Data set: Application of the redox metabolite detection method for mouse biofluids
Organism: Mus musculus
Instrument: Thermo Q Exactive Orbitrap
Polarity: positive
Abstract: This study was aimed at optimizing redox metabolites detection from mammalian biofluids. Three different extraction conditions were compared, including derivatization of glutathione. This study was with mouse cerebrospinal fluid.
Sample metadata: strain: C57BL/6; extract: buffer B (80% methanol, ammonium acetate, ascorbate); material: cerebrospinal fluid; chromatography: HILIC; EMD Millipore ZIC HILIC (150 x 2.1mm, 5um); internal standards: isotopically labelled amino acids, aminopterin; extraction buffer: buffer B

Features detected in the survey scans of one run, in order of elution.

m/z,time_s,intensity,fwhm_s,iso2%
489.360,235,2.7e4,35,-
189.148,235,2.5e4,213,-
322.258,235,2.1e4,12,-
355.026,235,2.0e4,8,-
862.782,236,4.5e4,107,-
290.948,236,3.2e4,14,-
197.154,236,3.1e4,18,-
392.017,236,3.0e4,12,-
740.674,236,2.7e4,39,-
929.832,236,2.6e4,41,-
797.739,236,2.6e4,33,-
685.615,236,2.4e4,9,-
710.627,236,2.3e4,23,-
91.054,236,2.2e4,11,-
200.201,236,2.1e4,14,-
164.136,236,2.1e4,27,-
279.180,236,1.8e4,15,-
296.035,238,4.1e4,20,-
712.643,238,3.3e4,69,-
535.264,238,2.9e4,33,-
471.104,238,2.9e4,21,-
156.065,238,2.9e4,18,-
452.394,238,2.6e4,20,-
432.237,239,4.3e4,219,-
588.446,239,4.2e4,143,-
186.076,239,4.1e4,36,-
271.092,239,3.4e4,11,-
116.107,239,3.3e4,41,-
221.003,239,3.3e4,20,-
74.060,239,3.3e4,21,-
164.956,239,3.2e4,21,-
477.397,239,3.1e4,51,-
378.357,239,2.8e4,8,-
248.076,241,4.6e4,32,-
174.076,241,4.5e4,30,-
343.063,241,4.2e4,32,-
278.024,241,4.0e4,23,-
190.071,241,3.9e4,69,-
213.087,241,3.5e4,36,-
795.724,241,3.2e4,47,-
426.209,241,2.8e4,18,-
116.070,241,2.5e4,15,-
225.196,241,2.4e4,11,-
118.068,241,2.1e4,26,-
849.770,242,4.7e4,148,-
846.750,242,3.3e4,47,-
880.825,242,3.3e4,68,-
289.066,242,2.9e4,14,-
809.739,242,2.8e4,42,-
214.071,242,2.6e4,12,-
115.123,242,2.4e4,18,-
811.755,242,2.3e4,20,-
333.299,242,2.3e4,23,-
272.258,242,2.1e4,12,-
277.237,242,1.9e4,12,-
122.060,244,2.4e4,17,-
305.303,245,2.9e4,23,-
766.689,245,2.8e4,17,-
186.185,245,2.7e4,32,-
180.159,245,2.1e4,20,-
281.185,247,4.7e4,71,-
493.407,247,4.4e4,112,-
250.092,247,2.6e4,21,-
229.081,248,3.4e4,23,-
116.016,248,1.8e4,11,-
322.258,250,2.8e4,14,-
142.086,250,2.4e4,12,-
269.107,251,8.1e4,23,-
304.985,251,3.9e4,18,-
928.830,251,3.9e4,130,-
838.781,251,3.9e4,92,-
933.863,251,3.9e4,42,-
332.999,251,2.5e4,27,-
304.205,251,2.1e4,12,-
136.062,253,6.0e4,45,-
906.843,253,5.5e4,133,-
301.102,253,5.1e4,27,-
879.817,253,4.9e4,158,-
393.001,253,4.7e4,18,-
81.045,253,4.3e4,17,-
257.113,253,3.0e4,18,-
621.438,253,2.7e4,32,-
122.096,253,2.4e4,15,-
79.021,253,2.3e4,26,-
222.122,253,2.3e4,11,-
158.190,253,2.1e4,45,-
200.055,253,1.9e4,15,-
182.045,253,1.9e4,11,-
282.982,254,3.6e4,24,-
308.279,254,3.4e4,202,-
169.086,254,2.4e4,15,-
253.179,256,3.7e4,137,-
253.081,256,3.1e4,27,-
360.976,256,3.1e4,24,-
74.060,256,2.4e4,9,-
370.982,256,2.4e4,24,-
179.997,256,2.2e4,14,-
103.955,256,2.0e4,14,-
245.026,257,7.3e4,20,-
202.107,257,5.4e4,26,-
112.050,257,4.4e4,21,-
227.102,257,3.2e4,30,-
220.081,257,3.1e4,20,-
178.993,257,3.0e4,17,-
160.133,257,2.7e4,21,-
158.117,257,1.6e4,11,-
511.028,259,7.7e4,17,-
99.055,259,6.4e4,18,-
195.024,259,4.4e4,21,-
823.755,259,4.0e4,145,-
448.349,259,3.0e4,36,-
250.050,259,2.5e4,14,-
90.091,259,2.4e4,20,-
139.075,259,2.4e4,60,-
105.063,259,2.2e4,9,-
256.175,259,2.0e4,23,-
875.786,260,3.7e4,148,-
202.068,260,3.7e4,41,-
216.106,260,3.0e4,42,-
654.565,260,2.5e4,32,-
797.739,260,2.4e4,20,-
139.086,260,1.9e4,12,-
120.065,262,8.1e4,29,-
240.071,262,6.1e4,24,-
203.052,262,6.0e4,21,-
354.284,262,3.5e4,39,-
354.102,262,3.0e4,17,-
907.847,262,2.8e4,48,-
863.785,262,2.6e4,21,-
665.465,262,1.9e4,17,-
127.112,263,2.5e4,91,-
300.068,263,2.4e4,23,-
143.039,265,2.8e4,72,-
372.318,265,2.5e4,15,-
196.126,265,2.4e4,27,-
197.153,265,2.4e4,80,-
601.522,266,4.0e4,65,-
214.253,266,3.4e4,148,-
236.059,266,3.2e4,74,-
291.252,266,3.2e4,116,-
169.133,266,3.1e4,353,-
449.293,266,3.1e4,23,-
657.584,266,3.0e4,33,-
270.315,266,3.0e4,18,-
156.077,266,2.9e4,33,-
216.050,266,2.8e4,32,-
170.165,266,2.7e4,12,-
138.091,266,2.6e4,9,-
271.092,266,2.5e4,20,-
319.283,266,2.3e4,9,-
277.237,266,2.2e4,14,-
221.059,266,2.2e4,14,-
336.105,266,2.2e4,39,-
125.107,266,2.1e4,42,-
126.066,268,2.7e4,23,-
452.394,268,2.5e4,42,-
87.044,268,1.9e4,15,-
171.040,269,4.9e4,23,-
197.092,269,2.8e4,9,-
317.149,269,2.6e4,36,-
288.990,269,2.1e4,12,-
872.768,269,2.0e4,15,-
144.078,271,3.6e4,15,-
306.299,271,2.9e4,110,-
193.122,271,2.5e4,12,-
203.102,271,2.2e4,29,-
167.045,272,7.0e4,21,-
364.136,272,3.4e4,265,-
205.137,272,3.4e4,118,-
131.085,272,3.1e4,32,-
143.076,272,2.8e4,14,-
198.112,272,2.8e4,20,-
223.063,272,2.8e4,29,-
188.129,272,2.3e4,20,-
164.136,272,2.1e4,30,-
74.060,272,2.0e4,11,-
173.092,274,6.3e4,26,-
201.039,274,4.5e4,20,-
410.185,274,2.2e4,15,-
214.118,274,1.9e4,39,-
415.211,275,7.9e4,270,-
137.034,275,5.8e4,18,-
408.272,275,5.4e4,290,-
400.253,275,4.3e4,51,-
400.305,275,3.9e4,106,-
614.482,275,3.4e4,69,-
165.088,275,3.3e4,20,-
370.431,275,2.9e4,84,-
116.107,275,2.8e4,27,-
405.299,275,2.7e4,11,-
346.310,275,2.7e4,26,-
252.159,275,2.5e4,158,-
752.512,275,2.4e4,53,-
118.086,275,2.3e4,11,-
294.263,275,2.2e4,12,-
809.739,275,2.1e4,11,-
300.201,275,1.8e4,15,-
185.103,277,6.3e4,21,-
210.133,277,5.4e4,20,-
169.061,277,4.1e4,24,-
708.486,277,3.8e4,92,-
186.149,277,3.6e4,116,-
126.018,277,3.0e4,14,-
153.066,277,2.8e4,29,-
477.397,277,2.4e4,26,-
249.206,277,2.2e4,9,-
426.209,277,2.0e4,20,-
250.029,277,1.9e4,9,-
137.068,278,6.3e4,18,-
156.065,278,2.2e4,15,-
142.086,278,2.1e4,15,-
186.076,280,6.2e4,21,-
171.029,280,6.1e4,24,-
166.107,280,2.8e4,21,-
821.739,280,2.0e4,26,-
212.055,281,3.7e4,21,-
273.253,281,2.7e4,15,-
217.107,281,2.7e4,45,-
148.982,281,2.3e4,12,-
196.126,281,2.0e4,27,-
91.054,283,2.0e4,21,-
166.072,284,4.7e4,20,-
577.413,284,4.2e4,71,-
227.125,284,4.0e4,11,-
510.310,284,3.2e4,104,-
425.363,284,2.8e4,27,-
278.247,284,2.2e4,11,-
200.201,284,2.1e4,20,-
218.138,284,2.1e4,17,-
136.048,286,4.4e4,17,-
211.169,286,3.2e4,324,-
766.689,286,2.3e4,11,-
212.212,286,2.3e4,47,-
109.101,287,3.3e4,193,-
332.005,287,3.3e4,71,-
496.420,287,2.0e4,12,-
376.305,287,1.8e4,11,-
166.134,287,1.7e4,23,-
229.199,289,2.9e4,9,-
158.090,290,3.3e4,21,-
170.117,290,2.2e4,27,-
175.116,290,1.9e4,12,-
154.086,290,1.9e4,11,-
248.014,292,4.9e4,26,-
266.024,292,3.9e4,26,-
181.053,292,3.6e4,15,-
220.177,292,3.6e4,353,-
260.069,292,2.6e4,17,-
682.596,292,2.0e4,18,-
103.955,292,1.7e4,11,-
220.077,294,7.6e4,21,-
111.081,294,7.2e4,20,-
155.045,294,6.3e4,17,-
242.222,294,5.0e4,50,-
232.129,294,3.7e4,18,-
282.118,294,3.7e4,38,-
556.440,294,3.2e4,282,-
293.195,294,3.0e4,27,-
404.235,294,2.6e4,42,-
449.293,294,2.5e4,75,-
410.186,294,2.4e4,23,-
136.076,294,2.4e4,21,-
208.064,294,2.3e4,14,-
111.092,294,2.3e4,38,-
657.584,294,2.2e4,30,-
346.310,294,2.2e4,11,-
365.082,294,2.1e4,14,-
417.376,294,1.8e4,9,-
304.899,294,1.7e4,11,-
141.066,295,7.1e4,39,-
140.079,295,4.3e4,20,-
230.139,295,3.9e4,164,-
408.367,295,3.8e4,155,-
333.299,295,2.6e4,29,-
621.438,295,2.5e4,65,-
665.465,295,2.1e4,12,-
128.070,295,2.0e4,20,-
165.066,297,3.8e4,26,-
173.118,297,3.2e4,66,-
318.101,298,3.8e4,20,-
225.196,298,2.8e4,42,-
172.141,300,3.5e4,97,-
246.060,300,3.5e4,23,-
301.139,300,2.5e4,17,-
792.704,300,2.0e4,11,-
229.154,301,4.2e4,18,-
227.102,301,3.8e4,21,-
834.751,301,2.4e4,18,-
216.086,301,2.3e4,18,-
279.180,301,2.0e4,12,-
230.175,301,2.0e4,17,-
251.070,301,1.9e4,21,-
168.138,301,1.9e4,35,-
422.337,303,3.9e4,175,-
343.113,303,2.8e4,14,-
278.247,303,2.5e4,20,-
372.318,303,2.3e4,9,-
198.112,303,2.1e4,35,-
416.214,303,1.8e4,17,-
139.098,304,3.3e4,18,-
203.102,304,2.6e4,18,-
283.139,304,2.4e4,15,-
143.045,304,2.2e4,14,-
191.128,306,3.1e4,20,-
187.108,306,2.3e4,12,-
267.980,307,3.2e4,27,-
247.226,307,3.1e4,77,-
332.005,307,2.9e4,78,-
862.781,307,2.6e4,12,-
322.909,307,2.6e4,12,-
184.024,309,7.6e4,21,-
143.154,309,5.7e4,57,-
221.998,309,3.8e4,27,-
275.257,309,3.2e4,155,-
580.322,309,3.1e4,71,-
138.091,309,2.8e4,81,-
489.360,309,2.8e4,86,-
332.998,309,2.5e4,75,-
334.113,309,2.3e4,23,-
215.066,309,2.2e4,20,-
665.464,309,2.1e4,62,-
212.164,309,2.0e4,6,-
218.066,309,1.9e4,12,-
120.044,309,1.7e4,17,-
195.138,309,1.6e4,11,-
182.103,310,8.1e4,20,-
189.073,310,4.4e4,17,-
352.123,310,3.6e4,26,-
270.315,310,2.7e4,62,-
284.331,310,2.6e4,53,-
535.264,310,2.6e4,57,-
223.082,310,2.6e4,20,-
752.513,310,2.3e4,48,-
242.284,310,2.3e4,57,-
263.109,310,2.3e4,11,-
304.205,310,2.2e4,17,-
452.394,310,2.2e4,8,-
238.180,310,2.0e4,12,-
352.305,310,1.8e4,15,-
601.521,310,1.8e4,9,-
137.096,310,1.7e4,11,-
252.071,312,4.5e4,24,-
118.050,312,3.8e4,24,-
296.043,312,3.8e4,24,-
140.118,312,3.4e4,170,-
261.972,312,2.9e4,17,-
249.206,312,2.6e4,9,-
138.043,313,2.9e4,18,-
417.376,313,2.2e4,21,-
153.066,313,1.8e4,20,-
319.284,315,2.2e4,51,-
247.092,316,7.0e4,20,-
201.048,316,3.3e4,20,-
236.059,316,2.7e4,57,-
91.054,316,2.0e4,38,-
103.955,316,1.9e4,8,-
112.050,318,7.9e4,20,-
173.118,318,2.6e4,48,-
228.097,318,2.4e4,18,-
180.110,318,2.2e4,18,-
207.959,318,2.0e4,9,-
416.214,318,1.9e4,9,-
686.199,318,1.9e4,35,-
760.218,318,1.9e4,29,-
126.066,318,1.8e4,17,-
280.162,319,2.3e4,26,-
217.118,319,2.2e4,20,-
550.217,319,2.0e4,30,-
155.081,322,7.3e4,24,-
616.476,322,2.1e4,15,-
174.089,322,1.7e4,8,-
370.431,324,2.3e4,14,-
333.299,324,2.2e4,33,-
155.047,324,2.1e4,14,-
212.164,324,2.0e4,26,-
425.214,324,2.0e4,17,-
444.308,325,2.8e4,24,-
471.104,325,2.5e4,24,-
337.143,325,2.3e4,26,-
549.412,325,2.2e4,35,-
170.117,325,2.2e4,27,-
240.180,325,2.0e4,9,-
195.138,325,1.7e4,15,-
330.079,327,7.3e4,27,-
308.097,327,6.6e4,29,-
293.174,327,2.5e4,14,-
144.175,327,2.2e4,14,-
159.065,327,2.1e4,9,-
294.263,327,2.0e4,36,-
452.394,327,2.0e4,29,-
256.175,327,2.0e4,20,-
165.062,328,3.3e4,18,-
137.071,328,3.1e4,18,-
181.040,328,2.5e4,21,-
346.310,328,2.2e4,32,-
152.082,328,2.2e4,18,-
356.221,328,2.2e4,24,-
316.188,328,2.1e4,14,-
832.237,328,2.0e4,12,-
121.072,330,3.4e4,20,-
